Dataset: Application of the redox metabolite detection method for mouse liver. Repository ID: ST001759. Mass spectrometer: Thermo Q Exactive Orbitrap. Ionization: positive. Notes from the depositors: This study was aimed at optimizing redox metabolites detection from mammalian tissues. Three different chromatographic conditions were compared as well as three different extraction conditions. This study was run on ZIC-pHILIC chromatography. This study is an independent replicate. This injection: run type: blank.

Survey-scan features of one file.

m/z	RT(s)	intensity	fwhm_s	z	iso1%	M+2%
164.136	182	2.7e4	14	-	-	-
405.299	186	3.3e4	98	-	-	-
346.310	188	2.7e4	77	-	-	-
74.099	189	4.2e4	14	-	-	-
99.055	189	2.8e4	39	-	-	-
158.190	193	3.3e4	18	-	-	-
115.075	193	2.9e4	273	-	-	-
128.954	196	5.1e5	14	-	-	-
621.439	197	3.6e4	151	-	-	-
144.066	197	3.1e4	41	-	-	-
74.096	199	5.3e6	24	-	-	-
417.376	205	3.2e4	158	-	-	-
278.269	209	4.1e4	356	-	-	-
344.892	209	2.9e4	91	-	-	-
244.190	211	4.8e4	415	-	-	-
490.400	211	3.1e4	133	-	-	-
574.494	211	2.7e4	8	-	-	-
128.954	212	5.1e5	57	-	-	-
205.137	212	3.8e4	332	-	-	-
183.102	212	3.5e4	459	-	-	-
143.154	212	3.0e4	74	-	-	-
173.119	214	4.7e4	33	-	-	-
306.300	214	4.0e4	87	-	-	-
314.146	214	3.1e4	78	-	-	-
275.258	215	3.9e4	364	-	-	-
337.143	215	3.0e4	143	-	-	-
123.080	215	2.9e4	86	-	-	-
304.899	215	2.7e4	56	-	-	-
171.186	217	6.3e4	56	-	-	-
178.123	218	1.2e5	125	-	-	-
821.740	220	4.3e4	107	-	-	-
169.122	221	3.7e4	398	-	-	-
626.534	223	2.8e4	39	-	-	-
580.322	223	2.7e4	12	-	-	-
432.238	224	4.9e4	225	-	-	-
74.096	226	4.1e6	8	-	-	-
835.756	226	3.0e4	106	-	-	-
685.615	226	2.9e4	44	-	-	-
193.159	226	2.9e4	92	-	-	-
239.128	227	3.8e4	12	-	-	-
665.465	227	3.3e4	161	-	-	-
277.237	227	2.8e4	172	-	-	-
127.112	227	2.7e4	78	-	-	-
185.117	229	3.2e4	65	-	-	-
280.105	229	3.1e4	130	-	-	-
356.222	229	2.8e4	12	-	-	-
416.215	235	3.1e4	142	-	-	-
907.770	235	2.7e4	89	-	-	-
329.159	236	2.8e4	158	-	-	-
74.096	239	4.0e6	11	-	-	-
174.992	239	4.1e4	391	-	-	-
336.105	239	3.3e4	86	-	-	-
361.222	239	3.0e4	69	-	-	-
300.201	239	2.9e4	32	-	-	-
288.253	241	3.0e4	54	-	-	-
294.263	242	3.1e4	35	-	-	-
256.175	245	3.5e4	36	-	-	-
811.756	245	3.4e4	68	-	-	-
358.980	247	5.5e4	190	-	-	-
135.080	247	2.9e4	198	-	-	-
74.096	248	3.7e6	9	-	-	-
422.337	251	4.6e4	124	-	-	-
179.997	251	2.7e4	122	-	-	-
333.300	253	4.3e4	176	-	-	-
404.236	253	3.9e4	222	-	-	-
279.180	253	2.7e4	100	-	-	-
135.102	254	5.4e5	24	-	-	-
285.200	254	3.3e4	14	-	-	-
157.170	256	2.3e5	57	-	-	-
149.023	257	3.9e5	769	-	-	-
289.273	257	4.7e4	332	-	-	-
229.086	257	3.2e4	186	-	-	-
109.101	260	3.2e4	249	-	-	-
74.096	262	3.5e6	5	-	-	-
415.042	262	8.0e4	294	-	-	-
241.154	262	5.5e4	327	-	-	-
872.767	262	2.9e4	30	-	-	-
417.040	263	5.1e4	45	-	-	-
338.341	263	3.5e4	259	-	-	-
665.465	263	3.2e4	134	-	-	-
74.098	263	2.9e4	21	-	-	-
410.186	265	3.5e4	231	-	-	-
425.364	265	3.0e4	101	-	-	-
314.146	268	2.9e4	14	-	-	-
74.096	271	3.1e6	27	-	-	-
364.136	271	4.4e4	395	-	-	-
360.977	272	3.3e4	167	-	-	-
535.265	272	3.2e4	207	-	-	-
304.205	272	2.9e4	8	-	-	-
158.118	275	3.1e4	204	-	-	-
361.222	278	2.9e4	45	-	-	-
188.129	278	2.8e4	56	-	-	-
759.221	278	2.7e4	24	-	-	-
319.284	280	3.6e4	143	-	-	-
273.253	280	2.8e4	11	-	-	-
128.953	285	4.7e5	23	-	-	-
411.179	285	2.9e4	71	-	-	-
125.096	286	3.3e4	181	-	-	-
277.179	288	2.9e4	56	-	-	-
179.997	288	2.8e4	47	-	-	-
252.159	289	4.0e4	373	-	-	-
448.350	289	3.7e4	392	-	-	-
261.121	289	3.6e4	265	-	-	-
220.199	289	3.1e4	80	-	-	-
294.263	289	2.8e4	86	-	-	-
242.222	291	6.4e4	71	-	-	-
580.322	291	2.8e4	125	-	-	-
663.452	291	2.7e4	142	-	-	-
74.096	292	3.4e6	9	-	-	-
155.154	292	4.1e4	163	-	-	-
471.105	292	3.3e4	133	-	-	-
194.154	294	3.1e4	26	-	-	-
196.126	294	2.9e4	59	-	-	-
172.097	295	3.2e4	229	-	-	-
317.149	295	2.8e4	142	-	-	-
158.190	297	3.2e4	229	-	-	-
170.118	300	2.9e4	205	-	-	-
174.112	304	2.8e4	134	-	-	-
74.097	306	2.5e6	8	-	-	-
135.102	307	5.4e5	62	-	-	-
425.364	307	3.2e4	15	-	-	-
217.107	313	3.1e4	71	-	-	-
247.226	315	3.3e4	207	-	-	-
139.075	316	2.7e4	164	-	-	-
74.096	321	3.5e6	66	-	-	-
130.159	321	1.2e6	269	-	-	-
143.154	321	8.3e4	66	-	-	-
752.513	322	3.6e4	365	-	-	-
600.467	322	3.0e4	146	-	-	-
74.099	322	2.7e4	29	-	-	-
229.199	325	3.3e4	202	-	-	-
158.118	325	2.8e4	281	-	-	-
172.141	328	3.5e4	140	-	-	-
185.117	330	3.4e4	267	-	-	-
388.342	331	3.1e4	100	-	-	-
193.159	334	3.1e4	30	-	-	-
686.200	334	2.8e4	27	-	-	-
227.175	334	2.7e4	12	-	-	-
376.305	336	2.7e4	30	-	-	-
200.164	339	5.0e4	403	-	-	-
125.096	339	3.1e4	291	-	-	-
121.040	342	4.7e4	193	-	-	-
658.509	342	2.7e4	106	-	-	-
588.447	343	5.7e4	216	-	-	-
172.097	343	3.8e4	92	-	-	-
127.075	343	3.0e4	118	-	-	-
197.154	343	2.8e4	326	-	-	-
305.171	343	2.8e4	118	-	-	-
142.086	346	2.9e4	256	-	-	-
372.319	349	3.3e4	231	-	-	-
277.179	349	3.3e4	167	-	-	-
185.154	349	3.1e4	18	-	-	-
238.180	351	3.2e4	223	-	-	-
126.055	352	3.0e4	145	-	-	-
139.018	354	8.9e4	89	-	-	-
361.222	358	2.9e4	116	-	-	-
98.984	361	4.8e4	23	-	-	-
220.199	363	2.7e4	45	-	-	-
74.096	364	2.6e6	9	-	-	-
220.133	364	3.4e4	176	-	-	-
658.509	364	3.1e4	32	-	-	-
127.112	364	2.7e4	199	-	-	-
135.102	368	5.0e5	29	-	-	-
139.018	369	8.1e4	14	-	-	-
239.128	369	3.4e4	23	-	-	-
118.068	371	2.8e4	198	-	-	-
483.408	372	2.8e4	29	-	-	-
236.113	372	2.8e4	89	-	-	-
362.211	374	4.2e4	293	-	-	-
329.159	374	2.9e4	78	-	-	-
123.080	375	2.8e4	158	-	-	-
654.565	375	2.7e4	69	-	-	-
405.300	377	2.8e4	115	-	-	-
139.018	378	8.9e4	8	-	-	-
135.102	380	5.3e5	33	-	-	-
413.266	387	3.7e4	127	-	-	-
382.876	387	3.4e4	234	-	-	-
340.267	389	2.8e4	121	-	-	-
169.086	389	2.8e4	125	-	-	-
234.149	389	2.7e4	339	-	-	-
522.384	390	2.9e4	84	-	-	-
128.953	392	7.7e5	103	-	-	-
366.874	392	2.8e4	217	-	-	-
115.075	393	2.9e4	233	-	-	-
188.129	395	2.8e4	246	-	-	-
214.191	395	2.7e4	65	-	-	-
314.146	396	2.7e4	80	-	-	-
304.899	399	4.9e4	235	-	-	-
74.096	402	3.3e6	51	-	-	-
279.180	402	2.8e4	53	-	-	-
509.324	402	2.8e4	68	-	-	-
549.412	405	3.5e4	172	-	-	-
493.350	411	6.9e4	235	-	-	-
135.102	413	5.0e5	20	-	-	-
344.892	416	4.1e4	193	-	-	-
198.113	417	3.1e4	333	-	-	-
154.086	417	3.0e4	234	-	-	-
74.096	422	3.0e6	5	-	-	-
170.165	423	4.3e4	95	-	-	-
74.096	425	3.5e6	11	-	-	-
400.887	426	3.7e4	189	-	-	-
166.107	426	3.1e4	329	-	-	-
557.246	426	2.8e4	30	-	-	-
521.381	428	7.6e4	219	-	-	-
98.984	434	4.7e4	27	-	-	-
139.018	435	1.1e5	39	-	-	-
422.869	435	3.5e4	20	-	-	-
226.097	435	3.1e4	237	-	-	-
123.080	438	3.1e4	218	-	-	-
280.105	438	2.9e4	307	-	-	-
138.055	438	2.7e4	281	-	-	-
74.097	440	3.1e6	9	-	-	-
74.096	446	3.5e6	15	-	-	-
122.096	446	3.0e4	80	-	-	-
759.220	446	2.8e4	199	-	-	-
139.018	447	1.2e5	23	-	-	-
239.128	447	2.9e4	81	-	-	-
143.107	450	3.3e4	612	-	-	-
181.122	452	2.7e4	121	-	-	-
270.217	453	3.4e4	98	-	-	-
74.096	455	3.1e6	9	-	-	-
115.123	455	8.4e4	69	-	-	-
153.127	463	2.7e4	30	-	-	-
322.910	464	6.3e4	293	-	-	-
234.077	469	1.6e5	309	-	-	-
139.018	469	1.4e5	11	-	-	-
139.018	475	1.3e5	8	-	-	-
74.096	481	3.6e6	6	-	-	-
135.102	481	5.1e5	17	-	-	-
425.287	482	3.0e4	63	-	-	-
116.016	482	2.7e4	23	-	-	-
139.018	484	1.4e5	23	-	-	-
308.279	484	3.3e4	30	-	-	-
74.096	490	4.7e6	17	-	-	-
74.097	497	4.5e6	6	-	-	-
185.154	499	2.7e4	214	-	-	-
74.096	500	4.9e6	11	-	-	-
98.984	500	4.5e4	17	-	-	-
332.005	502	3.2e4	21	-	-	-
127.112	502	2.9e4	56	-	-	-
74.096	503	4.9e6	6	-	-	-
102.128	503	2.2e5	59	-	-	-
118.086	503	3.3e4	57	-	-	-
139.123	505	1.6e5	42	-	-	-
186.160	505	4.7e4	98	-	-	-
154.134	505	4.3e4	51	-	-	-
141.139	505	2.9e4	53	-	-	-
74.097	511	4.6e6	12	1	6	-
135.102	511	5.1e5	21	-	-	-
220.177	511	2.7e4	179	-	-	-
156.991	512	3.1e4	161	-	-	-
74.096	514	5.8e6	11	1	5	-
131.086	514	2.8e4	158	-	-	-
612.181	517	3.0e4	336	-	-	-
146.165	518	3.4e5	100	-	-	-
183.149	518	7.0e4	50	-	-	-
217.107	518	2.9e4	30	-	-	-
236.113	526	3.1e4	89	-	-	-
125.038	526	2.9e4	38	-	-	-
74.096	527	5.7e6	14	-	-	-
218.936	530	3.0e4	259	-	-	-
180.159	532	2.9e4	106	-	-	-
75.100	536	2.7e5	8	-	-	-
155.118	536	3.4e4	132	-	-	-
139.018	538	1.8e5	32	-	-	-
139.050	541	5.4e4	103	-	-	-
74.096	544	4.6e6	8	-	-	-
130.050	547	3.1e4	35	-	-	-
131.118	547	2.8e4	101	-	-	-
405.299	547	2.7e4	151	-	-	-
74.096	549	6.1e6	12	1	5	-
146.165	549	4.4e5	26	-	-	-
102.128	549	2.8e5	112	1	8	-
139.018	549	1.8e5	14	-	-	-
141.051	549	8.8e4	448	-	-	-
125.038	549	3.4e4	24	-	-	-
173.118	549	2.8e4	26	-	-	-
167.154	549	2.8e4	138	-	-	-
140.959	550	5.2e4	287	-	-	-
250.891	553	3.6e4	338	-	-	-
464.144	553	2.9e4	95	-	-	-
274.910	556	9.2e4	299	-	-	-
221.138	556	2.7e4	15	-	-	-
278.903	558	3.5e4	99	-	-	-
139.018	559	1.7e5	8	-	-	-
146.165	561	4.2e5	14	-	-	-
202.934	561	3.6e4	237	-	-	-
116.002	561	2.8e4	35	-	-	-
98.984	562	4.4e4	71	-	-	-
74.096	565	5.0e6	11	-	-	-
556.441	567	2.8e4	39	-	-	-
318.900	570	2.9e4	91	-	-	-
90.091	571	3.3e4	324	-	-	-
74.096	573	5.5e6	14	-	-	-
135.102	573	4.9e5	14	-	-	-
125.038	573	4.0e4	30	-	-	-
178.131	573	3.0e4	18	-	-	-
139.075	573	3.0e4	85	-	-	-
146.165	574	4.7e5	23	-	-	-
340.267	574	2.9e4	89	-	-	-
374.857	579	3.8e4	108	-	-	-
139.018	582	2.0e5	23	-	-	-
75.094	582	2.8e4	157	-	-	-
188.942	583	2.8e4	42	-	-	-
72.081	583	2.7e4	42	-	-	-
74.096	585	5.4e6	15	-	-	-
557.246	585	2.7e4	28	-	-	-
268.893	586	8.8e4	420	-	-	-
340.882	589	5.0e4	213	-	-	-
74.098	592	4.7e4	31	-	-	-
82.014	592	4.3e4	322	-	-	-
211.169	595	2.8e4	128	-	-	-
144.066	595	2.8e4	83	-	-	-
125.038	598	3.5e4	16	-	-	-
261.946	598	2.7e4	89	-	-	-
88.076	600	1.2e5	363	-	-	-
160.181	600	3.1e4	28	-	-	-
211.952	600	2.7e4	98	-	-	-
74.096	602	5.1e6	16	1	6	-
114.091	602	5.7e5	369	-	-	-
111.092	602	3.4e4	18	-	-	-
234.918	604	1.5e5	479	-	-	-
124.041	604	3.2e4	281	-	-	-
128.954	606	1.2e6	158	-	-	-
75.100	606	2.1e5	39	-	-	-
123.040	609	2.2e5	666	-	-	-
139.018	609	2.1e5	56	-	-	-
186.944	609	1.3e5	470	-	-	-
220.919	609	3.8e4	351	-	-	-
132.102	609	2.9e4	87	-	-	-
74.096	611	3.6e6	11	-	-	-
135.102	615	4.8e5	23	-	-	-
122.006	617	6.4e4	416	-	-	-
292.908	617	3.0e4	173	-	-	-
96.957	624	8.5e4	552	-	-	-
414.849	626	2.7e4	115	-	-	-
135.102	630	4.5e5	9	-	-	-
197.008	630	4.0e4	104	-	-	-
488.300	630	2.8e4	28	-	-	-
74.096	633	3.2e6	11	-	-	-
120.972	633	6.5e4	457	-	-	-
180.044	633	4.2e4	245	-	-	-
125.038	633	3.0e4	11	-	-	-
184.181	633	2.7e4	42	-	-	-
98.984	637	3.4e4	11	-	-	-
308.885	639	6.3e4	231	-	-	-
394.352	639	3.2e4	33	-	-	-
287.221	641	3.1e4	95	-	-	-
197.154	641	2.7e4	11	-	-	-
74.096	644	2.8e6	9	-	-	-
98.984	646	3.6e4	11	-	-	-
220.177	646	3.3e4	20	-	-	-
588.446	646	3.0e4	22	-	-	-
125.038	648	3.3e4	20	-	-	-
174.992	650	3.2e4	129	-	-	-
232.169	650	3.1e4	61	-	-	-
135.102	652	4.7e5	24	-	-	-
164.067	652	1.4e5	493	-	-	-
74.096	655	3.9e6	24	1	5	-
266.914	655	3.2e4	81	-	-	-
424.363	655	2.9e4	18	-	-	-
173.165	655	2.8e4	88	-	-	-
361.365	655	2.8e4	22	-	-	-
449.366	655	2.7e4	44	-	-	-
229.235	657	3.4e4	72	-	-	-
240.142	657	3.0e4	33	-	-	-
166.064	657	2.9e4	209	-	-	-
155.118	657	2.7e4	22	-	-	-
139.018	661	2.0e5	11	-	-	-
98.984	661	4.0e4	31	-	-	-
394.352	661	3.0e4	33	-	-	-
135.102	663	4.2e5	9	-	-	-
557.246	663	3.1e4	72	-	-	-
138.091	663	2.7e4	64	-	-	-
125.038	666	3.8e4	13	-	-	-
171.959	668	2.8e4	48	-	-	-
125.038	672	3.2e4	13	-	-	-
74.097	674	2.6e6	9	-	-	-
128.954	674	1.1e6	57	-	-	-
130.933	674	3.9e4	431	-	-	-
186.185	674	3.1e4	70	-	-	-
437.345	676	2.9e4	13	-	-	-
178.131	676	2.8e4	15	-	-	-
226.936	679	5.7e4	356	-	-	-
304.937	679	3.4e4	147	-	-	-
350.326	679	3.2e4	57	-	-	-
292.908	681	3.1e4	42	-	-	-
223.063	681	2.8e4	24	-	-	-
261.946	681	2.7e4	70	-	-	-
135.102	683	4.4e5	9	-	-	-
260.912	683	4.0e4	354	-	-	-
90.091	683	3.1e4	77	-	-	-
424.363	685	2.8e4	72	-	-	-
139.018	687	2.0e5	48	-	-	-
280.105	687	3.2e4	70	-	-	-
252.123	687	2.9e4	81	-	-	-
98.984	690	3.6e4	13	-	-	-
237.169	690	2.8e4	31	-	-	-
146.165	692	5.0e5	116	-	-	-
139.050	692	6.3e4	92	-	-	-
